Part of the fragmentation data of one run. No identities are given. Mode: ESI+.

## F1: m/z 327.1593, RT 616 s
# VS [over 50%]
327.161
# S [20 to 50%]
239.070
# M [5 to 20%]
183.079, 240.077, 241.048, 259.093, 271.100, 285.110, 286.122, 297.115

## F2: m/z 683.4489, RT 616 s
# VS [over 50%]
683.450
# S [20 to 50%]
349.199
# M [5 to 20%]
350.204, 405.225, 681.435
# W [up to 5%]
221.115, 229.088, 335.258, 406.223, 680.424

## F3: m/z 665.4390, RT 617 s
# VS [over 50%]
665.439
# S [20 to 50%]
573.251, 647.290
# M [5 to 20%]
315.194, 371.222, 471.220, 487.219, 574.251, 601.243, 648.289

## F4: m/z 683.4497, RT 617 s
# VS [over 50%]
683.451
# M [5 to 20%]
349.201, 350.206, 405.226, 681.432
# W [up to 5%]
229.089, 335.262, 351.201, 406.229, 555.367

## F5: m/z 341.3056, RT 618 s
# VS [over 50%]
341.307
# M [5 to 20%]
83.091, 93.071, 95.087, 161.095, 183.064, 193.091, 229.085, 313.074, 317.206

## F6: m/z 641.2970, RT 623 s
# VS [over 50%]
599.286, 638.308, 641.299
# S [20 to 50%]
600.290
# M [5 to 20%]
454.241, 460.224, 477.222, 532.241, 598.276, 639.315

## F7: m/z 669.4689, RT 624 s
# VS [over 50%]
669.469
# S [20 to 50%]
667.436
# M [5 to 20%]
159.118, 229.082, 373.233, 566.285, 594.170, 666.445, 667.319, 667.388

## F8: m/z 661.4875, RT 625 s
# VS [over 50%]
661.488
# W [up to 5%]
97.063, 315.197, 329.166, 371.222, 415.738, 476.234, 534.489, 658.268, 659.325

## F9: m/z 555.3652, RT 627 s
# VS [over 50%]
555.359
# S [20 to 50%]
553.264, 553.295
# M [5 to 20%]
162.906, 169.948, 203.044, 285.013, 297.106, 353.231, 535.482

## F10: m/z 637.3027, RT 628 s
# VS [over 50%]
635.284, 637.303
# S [20 to 50%]
608.268
# M [5 to 20%]
447.225, 549.246, 575.267, 576.264, 577.273, 610.270, 635.483

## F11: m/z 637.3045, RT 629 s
# VS [over 50%]
635.288, 637.305
# S [20 to 50%]
475.211, 575.263, 576.273, 608.253
# M [5 to 20%]
447.219, 547.236, 549.251, 635.515

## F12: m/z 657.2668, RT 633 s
# VS [over 50%]
657.271
# S [20 to 50%]
654.299
# M [5 to 20%]
207.109, 504.243, 538.244, 565.246, 566.250, 653.441, 654.442, 655.310

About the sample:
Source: Citrus sinensis
Instrument: maXis 4G
Preparation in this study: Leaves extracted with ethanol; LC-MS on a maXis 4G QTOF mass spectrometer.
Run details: extract: ethanol; material: leaf; method: maXis 4G LC-MS
Project: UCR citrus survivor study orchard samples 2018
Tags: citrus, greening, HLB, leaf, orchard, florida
